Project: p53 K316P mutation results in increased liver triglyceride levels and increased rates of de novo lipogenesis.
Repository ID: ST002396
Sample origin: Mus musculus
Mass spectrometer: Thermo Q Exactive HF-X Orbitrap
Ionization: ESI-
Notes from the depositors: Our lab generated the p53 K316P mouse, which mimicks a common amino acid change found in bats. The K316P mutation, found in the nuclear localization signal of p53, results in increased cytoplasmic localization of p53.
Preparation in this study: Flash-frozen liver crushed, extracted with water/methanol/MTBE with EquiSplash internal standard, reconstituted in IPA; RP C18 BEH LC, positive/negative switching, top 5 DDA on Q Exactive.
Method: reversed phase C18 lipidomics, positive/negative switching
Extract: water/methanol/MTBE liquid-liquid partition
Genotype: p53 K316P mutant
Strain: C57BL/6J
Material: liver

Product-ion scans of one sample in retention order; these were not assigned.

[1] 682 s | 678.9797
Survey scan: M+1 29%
m/z	Int.
678.9821	110
648.2742	61
596.9185	59
396.0058	61
314.9857	166
302.2335	103
166.9917	1000
131.1264	56
97.0640	54
68.9946	51
61.0024	150
51.0742	45

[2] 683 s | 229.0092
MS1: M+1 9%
m/z	Int.
229.0091	1000

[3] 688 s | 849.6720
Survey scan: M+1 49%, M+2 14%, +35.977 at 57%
m/z	Int.
789.6465	193
603.0199	95
432.9039	90
312.7345	88
302.1889	267
273.6996	86
168.0426	829
161.1121	77
92.0962	84
78.9579	1000
61.0073	128

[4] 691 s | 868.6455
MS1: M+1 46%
m/z	Int.
529.6848	182
318.0053	170
303.2337	1000
295.7335	172
205.0526	152
138.1627	165
60.9988	364

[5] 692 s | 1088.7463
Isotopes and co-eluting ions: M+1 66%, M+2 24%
m/z	Int.
1088.7560	422
1062.6891	351
408.7230	276
256.2022	376
219.7507	252
197.1286	1000
186.1232	446
155.0823	625
154.0418	283
143.1178	442
124.9916	335

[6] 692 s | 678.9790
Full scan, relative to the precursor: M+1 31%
m/z	Int.
678.9775	120
441.0350	45
394.4328	45
314.9853	140
178.8324	52
166.9918	1000
91.9951	41
87.9324	48
61.0031	61
61.0003	48

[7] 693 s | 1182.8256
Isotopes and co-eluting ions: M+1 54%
m/z	Int.
237.9840	677
197.1292	1000
155.0818	686
117.8668	670

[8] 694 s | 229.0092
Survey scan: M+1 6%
m/z	Int.
229.0090	1000

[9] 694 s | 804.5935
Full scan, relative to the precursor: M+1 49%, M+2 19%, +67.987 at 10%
m/z	Int.
327.2327	336
303.7736	104
303.2325	1000
302.2384	250
283.2420	204
281.2478	469
255.2333	206
246.7777	146
140.0101	113
78.9576	325
66.0421	116
61.0068	239

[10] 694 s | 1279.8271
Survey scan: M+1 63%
m/z	Int.
1279.8138	136
620.2884	93
359.7685	86
306.0821	1000
158.0451	248
154.0512	98
113.0232	108

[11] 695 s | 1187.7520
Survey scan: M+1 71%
m/z	Int.
685.5184	77
433.2311	142
415.2216	138
281.2487	263
279.2324	577
152.9948	1000
121.8364	86

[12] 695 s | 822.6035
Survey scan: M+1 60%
m/z	Int.
495.4736	92
474.5787	90
443.9643	97
359.2964	1000
302.1899	180
283.2639	578
247.8047	89
180.7990	97
78.9581	140
61.0034	168

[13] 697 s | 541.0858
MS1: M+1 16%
m/z	Int.
497.0962	1000
483.9719	48
458.2502	40
359.3244	45
257.0053	72
215.0739	349
213.0140	746
195.0229	69
108.0702	40
60.9156	72

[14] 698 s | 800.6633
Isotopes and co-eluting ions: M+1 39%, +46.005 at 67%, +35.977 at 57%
m/z	Int.
767.7314	183
638.6161	183
638.2501	177
255.2335	238
219.9986	163
119.0342	369
113.0229	294
101.0231	385
89.0232	710
71.0128	480
61.0635	209
61.0041	340
61.0009	290
59.0127	1000

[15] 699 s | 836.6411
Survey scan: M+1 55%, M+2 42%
m/z	Int.
538.3304	345
492.3524	382
303.2322	1000
283.2616	358
152.9959	329
78.9580	350
73.9184	272
61.0401	275
61.0022	693
59.0127	403

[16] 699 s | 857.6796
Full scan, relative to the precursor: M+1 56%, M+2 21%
m/z	Int.
797.6550	470
613.0162	117
605.2564	130
402.0207	137
168.0422	971
162.9904	126
83.9958	129
78.9578	1000
61.9872	212
60.9980	181

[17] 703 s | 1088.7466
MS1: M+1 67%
m/z	Int.
893.6222	486
819.9192	309
737.5184	303
508.3504	348
496.3885	342
256.2022	585
197.1293	1000
187.8311	251
186.1245	499
155.0816	581
143.1181	464

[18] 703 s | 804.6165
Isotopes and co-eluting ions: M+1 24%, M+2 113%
m/z	Int.
702.7518	514
302.2337	633
281.2490	1000
192.0018	370
168.2025	377
61.0044	868

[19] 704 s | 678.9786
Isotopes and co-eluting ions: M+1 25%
m/z	Int.
678.9781	138
550.5238	46
351.3445	48
314.9865	150
302.1921	73
166.9918	1000
60.9993	65
56.9646	43

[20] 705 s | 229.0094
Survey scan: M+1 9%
m/z	Int.
229.0090	1000

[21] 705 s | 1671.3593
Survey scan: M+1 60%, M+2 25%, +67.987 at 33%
m/z	Int.
798.6586	777
797.6558	1000
169.0460	31
168.0425	890

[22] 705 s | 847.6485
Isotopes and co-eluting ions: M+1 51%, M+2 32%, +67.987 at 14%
m/z	Int.
797.6505	343
703.2187	95
248.1778	102
168.0425	682
78.9580	1000
61.0044	187
61.0012	115

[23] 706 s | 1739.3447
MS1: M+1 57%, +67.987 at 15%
m/z	Int.
1559.9042	77
1004.1961	91
798.6621	628
797.6565	1000
797.5243	91
632.1678	75
602.5308	72
302.2387	145
231.6822	77
196.8612	80
168.0425	631

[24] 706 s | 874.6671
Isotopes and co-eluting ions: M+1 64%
m/z	Int.
302.1938	85
301.7531	45
78.9579	55
61.9873	1000
61.0002	60

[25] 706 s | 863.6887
m/z	Int.
437.1003	374
296.3142	423
251.8824	506
213.0147	1000
146.9548	381
93.1146	362
61.0039	863

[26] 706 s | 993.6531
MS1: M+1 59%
m/z	Int.
754.9240	171
364.0778	185
302.1897	310
112.9846	1000

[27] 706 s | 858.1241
m/z	Int.
798.6564	73
797.6573	169
565.9735	42
339.7399	42
239.0031	38
168.0424	609
116.9191	37
90.9754	44
78.9579	1000
61.0018	42
60.9986	83
59.9754	35

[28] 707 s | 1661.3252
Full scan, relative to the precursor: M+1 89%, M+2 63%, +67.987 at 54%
m/z	Int.
979.5869	113
798.6630	745
797.6582	812
299.7204	98
189.5036	90
168.0431	1000
133.5672	99

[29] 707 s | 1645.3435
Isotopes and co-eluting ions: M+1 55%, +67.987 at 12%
m/z	Int.
798.6596	392
797.6565	584
772.6445	373
771.6397	547
591.3161	21
398.5782	23
302.1904	29
287.8959	23
214.8168	206
200.7253	26
169.0456	38
168.0425	1000
148.7252	23

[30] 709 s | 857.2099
m/z	Int.
797.6608	585
761.9928	105
403.7178	111
255.2134	108
168.0421	965
82.9641	101
78.9579	1000
61.0034	181

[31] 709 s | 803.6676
m/z	Int.
758.5706	103
712.5376	193
405.7951	96
211.8143	91
168.0424	765
78.9579	1000
61.0088	175

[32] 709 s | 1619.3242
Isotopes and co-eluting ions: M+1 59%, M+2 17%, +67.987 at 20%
m/z	Int.
772.8045	32
772.6429	743
771.6388	1000
449.3172	24
302.2354	27
169.0452	40
168.0423	867
122.9847	29

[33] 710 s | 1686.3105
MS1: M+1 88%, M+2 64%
m/z	Int.
771.6401	1000
495.9327	76
397.2908	66
303.6895	70
302.2402	121
177.8335	65
168.0424	412
142.7721	69
123.0598	71

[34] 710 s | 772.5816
m/z	Int.
302.2344	26
206.7656	21
169.0452	54
168.0423	653
78.9579	1000
61.0020	30

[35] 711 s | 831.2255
m/z	Int.
771.6384	528
610.1816	98
268.1797	102
168.0423	1000
100.1347	88
79.9432	87
78.9579	908
61.0003	186

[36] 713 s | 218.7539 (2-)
m/z	Int.
198.9993	789
198.9827	1000
190.9917	372
178.9919	837
170.9867	441
154.9913	271
132.9899	236
112.4681	217
112.3919	202
89.0827	208
68.6562	227
61.0048	209
61.0020	354

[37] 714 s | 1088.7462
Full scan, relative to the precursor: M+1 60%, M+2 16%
m/z	Int.
1088.7463	734
893.5936	358
852.4407	358
737.5250	314
532.5682	310
508.3507	531
499.4045	367
359.1107	304
330.0575	321
197.1281	938
186.1232	576
155.0814	1000
144.1026	345
143.1180	567

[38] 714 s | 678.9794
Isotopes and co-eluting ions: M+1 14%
m/z	Int.
678.9747	172
637.0120	47
433.1819	44
314.9854	142
166.9915	1000
88.9291	42
61.0106	69

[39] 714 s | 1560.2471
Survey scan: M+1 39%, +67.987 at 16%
m/z	Int.
1363.7969	42
1110.1532	38
773.5916	82
772.5997	52
711.1898	67
697.8666	42
697.7288	36
531.2404	35
508.8593	39
311.2921	61
310.2833	250
309.2798	1000
284.2671	85
283.2645	392
281.2482	77
168.0425	55
140.0112	63
133.3900	34

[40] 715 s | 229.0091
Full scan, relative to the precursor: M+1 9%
m/z	Int.
229.0090	1000

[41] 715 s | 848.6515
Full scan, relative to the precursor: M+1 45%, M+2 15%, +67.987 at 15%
m/z	Int.
767.4854	88
457.2897	107
420.0883	92
302.2350	154
168.0411	159
157.0768	83
83.1030	99
78.9579	171
61.9872	1000
61.0054	103
61.0024	167

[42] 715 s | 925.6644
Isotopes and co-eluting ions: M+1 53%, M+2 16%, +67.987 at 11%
m/z	Int.
542.6711	135
302.1823	184
118.9274	116
112.9845	1000
88.0664	112
65.8948	145

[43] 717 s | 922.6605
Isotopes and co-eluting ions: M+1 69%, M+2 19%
m/z	Int.
302.2341	190
198.2373	98
112.9847	1000
91.8871	99
87.0880	91
68.9945	357

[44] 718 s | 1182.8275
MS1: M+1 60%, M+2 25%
m/z	Int.
873.3337	926
592.1202	892
414.4988	797
320.0139	810
273.9105	819
197.1292	1000
151.0902	849

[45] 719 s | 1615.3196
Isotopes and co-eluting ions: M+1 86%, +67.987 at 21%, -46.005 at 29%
m/z	Int.
1197.4434	170
771.6388	1000
620.5884	178
349.4438	160
336.3699	139
278.8878	136
255.9207	137
168.0426	621

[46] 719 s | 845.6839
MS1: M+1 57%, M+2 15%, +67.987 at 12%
m/z	Int.
785.6536	288
595.4659	72
363.9019	61
260.8215	61
168.0420	684
113.1272	54
78.9579	826
61.9872	1000
61.0050	129
61.0018	68

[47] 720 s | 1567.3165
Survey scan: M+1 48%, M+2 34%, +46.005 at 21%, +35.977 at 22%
m/z	Int.
748.0715	699
711.3575	758
620.5967	1000
364.3575	704
348.0482	667
309.4969	624
201.3056	611
184.8330	528
172.9677	575

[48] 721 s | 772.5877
m/z	Int.
657.2606	28
309.2807	101
283.2650	71
281.2464	39
236.8803	25
222.0926	31
169.0459	39
168.0425	625
78.9580	1000
61.0048	46

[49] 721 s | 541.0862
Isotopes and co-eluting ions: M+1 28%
m/z	Int.
497.0959	1000
215.0896	70
215.0645	296
213.0140	882
195.0229	122
60.9184	74

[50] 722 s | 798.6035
m/z	Int.
703.4073	84
648.7527	78
639.7827	80
563.2267	73
400.4847	84
344.9596	68
339.3273	158
307.2641	86
283.2624	73
279.2329	330
196.8060	69
168.0424	604
125.1297	74
78.9579	1000
61.0042	86

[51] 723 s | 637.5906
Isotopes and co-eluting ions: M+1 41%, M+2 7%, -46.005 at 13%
m/z	Int.
81.9567	629
65.0245	614
61.0054	1000
61.0024	734

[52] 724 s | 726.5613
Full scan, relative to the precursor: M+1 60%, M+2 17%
m/z	Int.
711.5353	582
684.6868	153
380.4405	167
266.7377	141
219.0662	1000
204.0434	235
60.9993	281

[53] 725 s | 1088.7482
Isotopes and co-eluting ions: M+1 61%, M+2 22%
m/z	Int.
1088.7422	481
893.6163	313
798.4350	225
781.2484	252
458.9035	204
453.3522	228
288.8689	242
256.2021	392
222.2312	220
220.2344	244
197.1292	1000
186.1245	360
171.2075	190
155.0813	528
143.1181	336

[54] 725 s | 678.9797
m/z	Int.
678.9825	97
422.9583	62
314.9888	191
302.2369	89
278.0192	50
198.8978	54
166.9918	1000
60.9993	89

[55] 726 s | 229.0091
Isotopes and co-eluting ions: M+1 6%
m/z	Int.
229.0090	1000

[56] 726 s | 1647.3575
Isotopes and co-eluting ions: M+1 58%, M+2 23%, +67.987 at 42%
m/z	Int.
786.6574	715
786.4913	37
785.6552	1000
712.8339	30
304.3024	22
169.0461	30
168.0423	840
139.3193	20

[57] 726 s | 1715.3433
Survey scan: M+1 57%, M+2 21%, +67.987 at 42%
m/z	Int.
1482.3967	176
951.1714	219
912.0552	192
786.6569	455
785.6614	1000
378.6704	157
356.3056	164
338.2195	154
302.2407	351
227.2254	160
209.0764	193
202.5820	184
194.4268	146
168.0423	737
166.5605	158
123.3953	150

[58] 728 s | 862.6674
m/z	Int.
763.3889	440
665.1865	431
213.0138	524
102.1363	411
61.0029	1000

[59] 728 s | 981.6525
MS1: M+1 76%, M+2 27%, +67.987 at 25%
m/z	Int.
695.5519	78
591.3536	89
146.3212	73
144.5394	76
116.2503	70
112.9845	1000
108.4469	74

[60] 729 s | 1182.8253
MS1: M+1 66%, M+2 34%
m/z	Int.
1131.8009	371
1092.4792	446
955.4439	385
713.2308	535
417.8255	334
355.1534	325
311.8372	363
302.1865	1000
249.1601	441
83.0836	299

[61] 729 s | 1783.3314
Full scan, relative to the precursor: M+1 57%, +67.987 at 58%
m/z	Int.
1519.6040	214
1127.7614	209
995.5560	202
786.6561	196
785.6517	550
664.3605	188
571.0726	198
510.6427	182
372.3170	197
347.4805	193
289.6134	208
228.1523	183
214.8600	1000
214.8338	619
195.1467	236
140.7693	201
139.8695	183
123.8057	183

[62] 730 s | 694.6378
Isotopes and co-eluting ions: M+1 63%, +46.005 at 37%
m/z	Int.
302.1939	1000
249.9600	494
115.9141	479
61.0024	616
52.9252	541

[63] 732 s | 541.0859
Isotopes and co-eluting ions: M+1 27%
m/z	Int.
501.0142	40
497.0955	1000
257.0045	44
231.0255	51
218.0025	43
215.0878	111
215.0619	224
213.0138	743
195.0233	99
60.9175	71

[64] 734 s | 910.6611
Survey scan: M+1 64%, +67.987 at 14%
m/z	Int.
778.8427	134
521.4894	127
398.4238	135
337.6933	139
221.1983	133
136.9894	129
123.9206	120
112.9846	1000
104.8553	123
68.9948	466

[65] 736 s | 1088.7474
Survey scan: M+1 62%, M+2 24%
m/z	Int.
1088.7419	511
893.6185	549
857.5469	308
508.3524	300
463.6742	342
256.2032	351
255.9075	255
215.1398	310
197.1294	1000
186.1245	460
155.0816	588
143.1185	722
129.1040	258

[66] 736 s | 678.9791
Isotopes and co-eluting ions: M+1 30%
m/z	Int.
678.9766	148
314.9864	191
205.9059	44
166.9919	1000
153.1867	41
78.0954	43
61.0038	70
51.9452	41

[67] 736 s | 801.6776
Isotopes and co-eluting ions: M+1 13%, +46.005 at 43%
m/z	Int.
801.6755	258
448.3336	56
302.1907	113
231.1876	66
214.7722	481
170.0470	65
169.0462	144
168.0423	693
134.0774	57
78.9579	1000
61.0094	67
61.0065	84

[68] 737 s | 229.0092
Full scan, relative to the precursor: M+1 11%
m/z	Int.
229.0090	1000

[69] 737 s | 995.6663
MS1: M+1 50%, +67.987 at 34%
m/z	Int.
685.5499	287
157.1772	271
112.9848	1000
100.6206	250

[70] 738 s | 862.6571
m/z	Int.
576.9038	415
377.3648	461
302.2387	844
240.8728	418
225.9248	451
213.0138	1000
61.0053	481
61.0024	468

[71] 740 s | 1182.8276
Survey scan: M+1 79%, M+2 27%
m/z	Int.
610.5984	851
466.0818	904
462.9037	996
249.1626	1000
242.9764	853

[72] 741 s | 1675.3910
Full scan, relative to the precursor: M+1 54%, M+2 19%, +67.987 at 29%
m/z	Int.
800.6746	679
799.6702	1000
169.0460	25
168.0424	760

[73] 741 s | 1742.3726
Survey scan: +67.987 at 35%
m/z	Int.
1534.2391	75
1425.0770	76
1240.8669	73
1018.2921	73
1009.7349	72
824.3364	78
799.6701	1000
471.9278	96
391.8707	64
360.7832	69
302.1929	154
245.2876	65
239.2076	73
226.9537	65
214.7416	67
203.1312	62
179.4425	68
168.0423	477

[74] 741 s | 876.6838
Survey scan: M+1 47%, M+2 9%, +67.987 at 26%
m/z	Int.
687.6429	47
521.9908	48
458.6904	41
265.0516	42
168.0437	40
95.9739	39
78.9579	74
61.9872	1000
61.0041	117
